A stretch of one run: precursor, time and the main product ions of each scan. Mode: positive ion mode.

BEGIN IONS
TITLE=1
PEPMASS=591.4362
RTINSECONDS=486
589.4395 999
411.3702 977
412.3731 403
591.4437 86
429.3796 37
413.3758 34
END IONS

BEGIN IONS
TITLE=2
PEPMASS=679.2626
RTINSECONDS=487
365.1432 999
337.1119 480
677.4936 335
366.1476 278
338.1150 87
367.1490 40
END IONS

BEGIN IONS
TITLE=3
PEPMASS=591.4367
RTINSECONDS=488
589.4398 999
411.3698 297
412.3716 90
END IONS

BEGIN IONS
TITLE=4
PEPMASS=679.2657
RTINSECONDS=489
365.1429 999
337.1119 415
366.1480 244
338.1162 132
677.4909 100
END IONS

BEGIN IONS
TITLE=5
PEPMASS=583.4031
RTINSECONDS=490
583.4039 999
580.3759 60
189.1167 48
558.0285 44
133.0889 33
483.3735 32
227.1340 30
581.3050 30
177.1166 27
235.0014 26
89.0596 25
313.2822 24
END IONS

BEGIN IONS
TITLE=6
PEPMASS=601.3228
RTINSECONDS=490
601.3224 999
315.1029 298
527.2488 161
545.2561 136
259.0387 121
499.2532 85
471.1828 79
179.0710 73
528.2511 48
316.1047 44
546.2624 41
501.2671 33
443.1893 32
472.1882 31
599.4286 31
177.0327 25
365.1401 22
427.1913 19
489.1988 19
500.2559 18
213.0329 17
371.1312 16
END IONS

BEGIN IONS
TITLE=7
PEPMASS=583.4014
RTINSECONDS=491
583.4028 999
262.9999 753
180.9922 570
235.0044 380
264.0041 310
244.9869 214
236.0082 202
265.0018 108
181.9979 92
216.9941 85
319.0635 82
237.0544 74
219.0083 70
153.0006 68
450.2066 68
483.3780 67
581.3940 58
238.0646 58
245.9911 55
162.9834 54
581.3597 51
320.0710 49
END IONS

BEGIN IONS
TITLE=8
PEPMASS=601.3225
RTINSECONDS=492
601.3220 999
315.1024 405
545.2585 165
527.2483 163
259.0392 157
179.0711 127
499.2518 124
471.1853 102
501.2704 52
546.2615 47
316.1060 45
443.1877 42
528.2521 41
500.2576 29
472.1853 26
177.0320 25
215.0477 25
445.2028 21
502.2674 18
369.1166 15
180.0740 15
427.1938 14
END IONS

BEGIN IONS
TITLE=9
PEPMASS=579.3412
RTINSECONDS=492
262.9997 999
180.9931 441
235.0045 339
244.9887 202
319.0637 132
264.0024 93
237.0551 85
219.0093 77
449.2020 68
393.1377 67
216.9941 67
162.9807 57
375.1266 55
199.0038 55
152.9972 50
337.0760 40
291.0676 35
281.0101 30
END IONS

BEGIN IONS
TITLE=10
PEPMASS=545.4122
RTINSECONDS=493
545.4130 999
337.1108 264
543.3871 92
233.0828 54
542.3884 51
191.1834 44
END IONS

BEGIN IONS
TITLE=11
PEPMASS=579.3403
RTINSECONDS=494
262.9997 999
180.9927 471
235.0041 382
244.9888 195
319.0641 118
199.0037 115
264.0033 102
237.0574 97
216.9938 89
162.9823 85
152.9975 81
449.2007 74
219.0092 68
375.1275 59
291.0688 44
281.0110 43
293.1176 41
393.1381 38
275.0750 33
191.0146 32
END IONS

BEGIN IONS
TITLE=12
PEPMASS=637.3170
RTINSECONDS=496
581.2534 999
637.3177 380
393.0945 353
525.1904 344
582.2588 329
337.0291 264
325.2043 100
526.1942 87
583.2617 61
337.1101 56
469.1271 53
239.0497 51
147.1198 43
394.0960 42
338.0340 41
END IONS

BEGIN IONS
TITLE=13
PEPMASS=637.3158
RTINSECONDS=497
581.2533 999
637.3170 396
393.0947 358
582.2581 323
525.1899 287
337.0290 264
325.2046 167
337.1114 152
526.1907 124
147.1197 98
469.1291 81
394.0977 74
583.2580 73
635.4304 49
295.1146 47
634.4445 45
239.0483 43
END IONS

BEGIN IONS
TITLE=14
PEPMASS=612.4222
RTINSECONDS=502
612.4240 999
609.4124 64
317.1794 62
269.1424 42
609.3484 42
315.0904 30
283.2670 28
561.2553 27
337.1105 25
610.3597 25
543.2325 24
610.4134 22
133.0895 18
318.1809 18
371.2476 17
END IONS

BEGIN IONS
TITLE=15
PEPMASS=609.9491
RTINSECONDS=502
607.4261 999
608.4048 905
606.9049 614
283.2704 528
606.4570 405
337.1133 389
606.4188 381
215.1313 327
175.1317 319
END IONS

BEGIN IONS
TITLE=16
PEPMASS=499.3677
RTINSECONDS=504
499.3687 999
497.3889 174
497.3361 80
109.1022 36
END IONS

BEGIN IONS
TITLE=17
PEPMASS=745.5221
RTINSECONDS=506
745.5194 999
743.5052 65
742.4902 34
365.1433 22
END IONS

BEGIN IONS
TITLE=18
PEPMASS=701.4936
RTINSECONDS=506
701.4937 999
365.1441 31
699.4990 26
698.4886 15
337.1097 14
175.1296 12
310.2866 11
117.0917 10
END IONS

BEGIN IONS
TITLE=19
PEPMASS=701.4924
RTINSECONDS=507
701.4927 999
365.1458 57
699.4580 41
337.1080 27
698.4792 21
117.0939 20
310.2834 17
END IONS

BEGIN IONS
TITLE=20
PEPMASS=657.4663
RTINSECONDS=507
657.4661 999
655.4543 23
337.1073 19
654.4770 13
655.9381 10
338.1118 10
END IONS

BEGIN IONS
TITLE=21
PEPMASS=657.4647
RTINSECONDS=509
657.4639 999
654.4474 32
655.4423 30
611.4106 25
338.1144 24
654.4869 23
261.1118 22
END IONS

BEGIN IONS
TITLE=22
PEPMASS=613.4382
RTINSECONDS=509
613.4373 999
611.4162 237
611.9169 175
317.1776 39
459.2827 18
611.3251 16
610.3693 15
610.4274 10
END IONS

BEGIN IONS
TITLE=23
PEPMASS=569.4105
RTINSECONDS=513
569.4118 999
567.4091 72
567.3331 44
368.3576 38
END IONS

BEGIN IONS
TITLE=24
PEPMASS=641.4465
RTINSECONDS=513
641.4440 999
325.2030 119
337.1120 82
638.4247 31
326.2105 29
305.1610 27
639.3861 27
639.4339 25
638.3676 15
638.9204 14
338.1192 13
505.3584 13
END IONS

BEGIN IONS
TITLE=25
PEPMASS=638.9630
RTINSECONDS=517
325.2052 999
337.1103 559
637.4288 151
338.1102 137
326.2046 134
157.1228 133
305.1577 109
447.3161 97
636.5026 95
199.1339 94
END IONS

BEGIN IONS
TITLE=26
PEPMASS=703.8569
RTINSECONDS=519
365.1418 999
701.4989 240
366.1424 191
117.0926 164
175.1383 113
233.1777 81
384.3400 77
700.4928 66
233.0830 55
END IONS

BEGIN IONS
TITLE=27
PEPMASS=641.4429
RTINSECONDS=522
641.4468 999
325.2023 429
337.1107 354
326.2074 75
639.4344 73
305.1587 68
338.1114 57
638.4188 55
149.0704 39
END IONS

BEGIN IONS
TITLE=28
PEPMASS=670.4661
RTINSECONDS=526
670.4650 999
365.1428 56
667.4103 40
667.5164 36
325.2037 28
668.5277 16
117.0912 16
668.4542 15
667.9555 15
389.2629 14
366.1480 12
326.2022 10
END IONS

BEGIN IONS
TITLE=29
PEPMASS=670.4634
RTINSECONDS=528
670.4644 999
325.2047 24
407.2099 24
667.5189 23
667.4048 23
117.0931 19
365.1418 18
447.3012 13
668.4108 11
389.2603 11
668.5287 10
621.4358 9
313.2082 9
563.3897 8
175.1336 8
END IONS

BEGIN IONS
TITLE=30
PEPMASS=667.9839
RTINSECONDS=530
665.5001 999
664.4759 899
365.1359 808
665.4535 654
325.2018 620
447.2951 404
459.3276 391
175.1346 383
337.1076 383
563.3781 354
233.1746 350
157.1059 345
END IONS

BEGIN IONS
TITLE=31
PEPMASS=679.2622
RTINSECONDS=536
365.1411 999
337.1087 498
366.1436 223
338.1127 122
367.1478 40
175.1360 34
677.4598 31
END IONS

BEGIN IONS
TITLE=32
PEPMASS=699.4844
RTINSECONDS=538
699.4836 999
117.0922 34
175.1365 25
447.2998 19
459.3300 18
679.4679 15
233.1766 14
697.4704 14
313.2122 12
157.1008 11
349.1907 11
99.0800 11
563.3701 11
505.3424 10
696.4602 9
384.3217 9
331.2143 8
115.0716 8
697.9669 8
END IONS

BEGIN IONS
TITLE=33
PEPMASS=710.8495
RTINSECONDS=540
365.1405 999
366.1451 376
108.0880 271
117.0925 204
707.5005 203
708.5071 184
337.1077 180
175.1362 172
166.1294 128
233.1781 127
157.1230 112
87.0461 109
186.1267 100
215.1473 96
137.1077 93
505.3401 85
563.3844 80
195.1481 79
447.2986 76
679.4761 75
367.1444 73
506.3493 55
END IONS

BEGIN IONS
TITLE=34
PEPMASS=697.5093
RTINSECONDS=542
384.3321 999
401.3591 559
665.6098 446
694.4727 231
695.4704 224
385.3348 133
666.6088 129
447.3016 126
621.4216 104
505.3399 102
695.5297 92
355.3005 86
563.3840 82
175.1369 77
186.1261 73
389.2551 72
157.1067 68
313.2005 68
233.1815 67
371.2511 67
END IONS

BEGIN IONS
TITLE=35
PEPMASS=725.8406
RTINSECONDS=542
725.8414 999
723.6099 549
409.2730 74
380.2516 68
157.1262 66
337.1100 47
409.7762 47
723.5256 47
371.2484 44
467.3137 43
525.8615 42
679.4617 42
438.7982 38
593.3468 38
204.0983 36
439.2985 36
554.8813 36
525.3524 33
END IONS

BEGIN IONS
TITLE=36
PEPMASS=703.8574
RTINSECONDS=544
384.3309 999
401.3569 532
365.1410 398
700.4879 337
665.6050 273
385.3340 252
701.5196 191
700.9848 168
666.6119 161
402.3608 159
699.9861 151
355.3045 103
117.0928 102
175.1343 100
366.1407 54
115.0785 48
233.1783 46
99.0830 45
667.6136 45
367.3040 44
131.0847 42
386.3397 35
END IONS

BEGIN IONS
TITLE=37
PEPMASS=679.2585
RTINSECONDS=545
365.1397 999
337.1087 491
366.1426 258
645.6357 159
381.3892 143
338.1115 103
677.4525 64
646.6395 44
END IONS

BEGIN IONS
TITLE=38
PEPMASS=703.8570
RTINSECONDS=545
384.3303 999
365.1411 751
401.3576 463
700.4874 408
665.6061 351
385.3334 326
701.5184 292
700.9857 228
117.0926 198
699.9875 168
666.6111 164
402.3634 143
366.1449 119
87.0456 106
175.1348 99
99.0821 84
233.1773 82
131.0861 73
355.3028 56
157.1248 52
108.0873 47
115.0740 47
END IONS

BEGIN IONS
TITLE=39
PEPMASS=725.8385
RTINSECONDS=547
725.8392 999
723.6142 198
723.4070 69
723.5088 63
175.1351 60
438.2934 55
447.2971 53
505.3380 49
467.3156 46
409.2756 42
496.3349 40
389.2550 40
117.0948 40
233.1750 35
87.0455 34
621.4205 31
380.2427 30
255.1637 29
723.8313 29
563.3849 29
99.0803 27
621.3344 27
END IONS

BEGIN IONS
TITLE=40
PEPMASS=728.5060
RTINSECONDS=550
728.5051 999
725.8381 355
725.5032 338
726.1722 220
726.5093 113
726.8378 45
117.0901 21
447.3019 21
505.3370 17
724.9768 16
389.2599 16
175.1361 15
563.3854 11
END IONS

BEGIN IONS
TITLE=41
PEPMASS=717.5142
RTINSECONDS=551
447.2962 999
505.3406 916
389.2558 894
563.3840 876
117.0924 790
175.1334 619
679.4682 591
313.2022 550
438.2909 541
621.4235 491
496.3350 466
331.2144 398
467.3142 388
409.2677 360
380.2517 359
186.1261 354
525.3580 344
506.3439 315
233.1771 304
429.2893 300
371.2449 299
564.3798 293
END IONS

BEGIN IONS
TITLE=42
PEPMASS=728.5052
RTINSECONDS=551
728.5048 999
725.8383 278
725.5041 208
726.1721 178
726.5078 66
726.8401 38
117.0932 30
447.2958 18
175.1333 16
621.4266 15
505.3387 13
389.2618 12
563.3838 11
157.1238 9
END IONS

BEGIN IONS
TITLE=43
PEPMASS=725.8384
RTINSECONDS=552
725.8376 999
117.0916 93
723.4062 90
563.3801 86
389.2555 79
337.1109 58
621.4239 56
447.2942 54
157.1232 49
679.4720 45
438.2976 43
157.1062 41
505.3378 41
215.1435 37
723.6146 37
175.1346 34
331.2166 33
313.1993 32
371.2515 31
233.1751 31
186.1197 31
409.2727 31
END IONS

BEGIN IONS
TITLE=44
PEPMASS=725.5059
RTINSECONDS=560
725.5048 999
723.4016 99
175.1351 77
447.2943 77
337.1045 67
117.0918 64
409.2682 58
233.1805 51
667.3364 42
505.3426 40
563.3801 40
99.0832 40
679.4695 39
380.2525 39
723.5107 38
621.4252 36
108.0890 36
680.4864 35
157.1188 34
438.2956 32
389.2540 31
365.1346 30
END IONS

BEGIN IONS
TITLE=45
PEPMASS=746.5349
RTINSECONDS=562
447.2997 999
505.3382 972
563.3837 952
389.2553 766
744.8514 663
117.0916 650
621.4258 542
175.1351 516
679.4662 462
157.1048 432
737.5085 386
506.3419 313
233.1787 306
331.2155 305
186.1248 291
680.4687 283
564.3849 276
738.5098 250
390.2571 248
744.5117 244
448.3058 240
371.2450 221
END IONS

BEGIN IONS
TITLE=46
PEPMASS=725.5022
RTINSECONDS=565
725.5031 999
175.1334 102
117.0937 97
447.3010 85
505.3440 72
115.0757 65
108.0870 64
99.0827 49
496.3292 45
87.0436 41
679.4745 41
389.2557 41
409.2724 39
621.4243 38
157.1244 37
723.4069 36
371.2427 32
438.2872 31
215.1671 30
563.3822 29
583.3924 28
641.9531 27
END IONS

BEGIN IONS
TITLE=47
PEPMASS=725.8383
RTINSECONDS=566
725.8377 999
117.0921 101
233.1790 65
496.3372 63
175.1333 57
108.0863 50
438.2924 36
467.3158 36
621.4222 34
380.2550 31
157.1209 31
99.0833 31
186.1248 25
137.1086 24
313.1956 24
680.4540 24
115.0758 23
447.3032 23
END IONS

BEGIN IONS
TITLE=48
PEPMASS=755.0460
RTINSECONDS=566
389.2597 999
505.3379 934
447.2921 804
563.3813 791
117.0895 787
621.4171 726
233.1783 688
737.5123 688
175.1368 623
186.1274 584
115.0762 549
679.4626 540
387.2381 497
503.3288 493
564.3848 424
365.1402 415
622.4312 389
738.5145 342
753.4731 333
END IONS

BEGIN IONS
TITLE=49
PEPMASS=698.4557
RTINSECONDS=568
698.4589 999
384.3286 87
675.4365 80
675.9573 63
200.1256 48
END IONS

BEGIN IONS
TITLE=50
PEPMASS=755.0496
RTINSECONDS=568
389.2542 999
117.0930 761
737.5010 745
505.3349 740
447.3011 664
175.1297 654
157.1246 621
115.0758 583
186.1274 561
621.4134 497
233.1783 491
157.1049 486
337.1111 464
752.5281 464
506.3422 459
387.2402 454
753.5465 448
622.4282 410
END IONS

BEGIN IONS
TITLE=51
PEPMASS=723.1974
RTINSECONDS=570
720.4900 999
117.0910 701
175.1337 689
496.3376 478
438.7902 327
505.3422 289
720.9869 289
447.2961 284
721.4893 271
87.0442 264
115.0790 247
233.1763 225
721.5409 223
157.1204 218
409.2761 201
337.1161 194
END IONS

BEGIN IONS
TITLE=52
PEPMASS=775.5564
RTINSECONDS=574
447.2977 999
389.2542 771
505.3402 762
621.4235 735
563.3838 722
117.0921 717
175.1348 616
679.4648 574
737.5061 488
186.1267 372
157.1042 339
157.1239 334
680.4644 333
233.1771 318
331.2107 250
506.3445 226
390.2570 215
448.3020 214
564.3890 204
371.2448 195
561.3668 182
622.4294 174
END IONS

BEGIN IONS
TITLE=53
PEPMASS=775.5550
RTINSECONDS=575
389.2534 999
447.2964 925
505.3387 866
117.0926 846
621.4261 688
679.4691 672
563.3807 645
175.1349 565
737.5071 437
115.0765 410
233.1791 348
157.1052 324
622.4298 306
331.2116 292
157.1198 280
448.3030 254
186.1268 238
506.3420 225
680.4702 223
313.2021 222
445.2797 216
390.2588 198
END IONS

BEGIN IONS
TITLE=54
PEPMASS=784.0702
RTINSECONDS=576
505.3396 999
447.3020 820
725.8419 770
725.5109 725
679.4734 583
563.3866 533
621.4284 523
726.1694 519
157.1062 514
389.2515 437
117.0943 428
737.5048 354
175.1365 309
99.0830 295
506.3394 274
186.1252 272
448.3026 268
622.4115 268
726.4918 265
371.2467 235
115.0785 226
273.1898 213
END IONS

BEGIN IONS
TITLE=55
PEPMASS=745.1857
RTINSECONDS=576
745.1830 999
742.5022 213
742.9970 175
743.5201 66
438.2944 66
117.0911 47
741.4957 42
409.2710 41
389.2548 40
743.5767 38
351.2301 35
467.8173 34
175.1356 30
380.2421 30
679.4799 30
313.2103 29
342.2271 29
197.1179 28
621.4408 28
720.0109 27
664.0308 27
END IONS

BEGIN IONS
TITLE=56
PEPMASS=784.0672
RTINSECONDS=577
725.8376 999
505.3389 959
726.1715 831
175.1368 793
621.4258 633
186.1237 616
563.3904 600
447.2996 584
117.0917 491
389.2557 480
726.5023 391
737.5115 386
233.1773 380
157.1026 372
679.4626 369
115.0737 345
331.2178 277
725.5062 277
680.4743 266
622.4374 258
445.2829 247
313.1998 231
END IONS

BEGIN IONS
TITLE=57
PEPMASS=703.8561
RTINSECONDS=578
365.1411 999
366.1430 240
175.1338 140
115.0781 123
117.0934 85
87.0464 76
384.3239 59
365.0925 56
309.2328 53
END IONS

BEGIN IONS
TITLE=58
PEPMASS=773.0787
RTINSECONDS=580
771.5239 999
447.2985 429
563.3803 396
389.2543 367
505.3383 362
117.0918 358
621.4242 289
115.0770 288
186.1255 253
679.4620 246
175.1340 243
737.5132 239
233.1774 202
157.1228 188
331.2133 172
445.2812 166
371.2416 152
387.2369 147
619.4094 135
564.3846 133
680.4701 133
503.3323 125
END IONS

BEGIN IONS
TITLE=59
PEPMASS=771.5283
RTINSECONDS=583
771.5184 999
115.0758 153
389.2606 136
563.3835 135
505.3392 128
621.4165 121
175.1336 114
233.1761 81
503.3211 80
735.4968 71
87.0461 70
677.4456 70
737.5002 65
447.3000 64
445.2895 57
331.2096 55
157.1058 54
619.4103 53
679.4483 52
137.1097 51
END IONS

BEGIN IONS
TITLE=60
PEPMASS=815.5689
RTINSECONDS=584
815.5677 999
337.1041 31
563.3751 20
117.0927 19
505.3428 17
679.4649 17
447.2959 16
737.5038 15
621.4232 14
186.1311 11
175.1327 10
389.2499 10
215.1502 9
635.5782 9
795.5567 9
END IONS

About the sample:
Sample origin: Homo sapiens
Acquired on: maXis
Preparation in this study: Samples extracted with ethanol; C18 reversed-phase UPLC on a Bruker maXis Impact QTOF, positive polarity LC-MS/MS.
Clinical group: healthy late preterm infant
Method: C18 RP-UPLC maXis Impact positive mode
Material: skin swab
MassIVE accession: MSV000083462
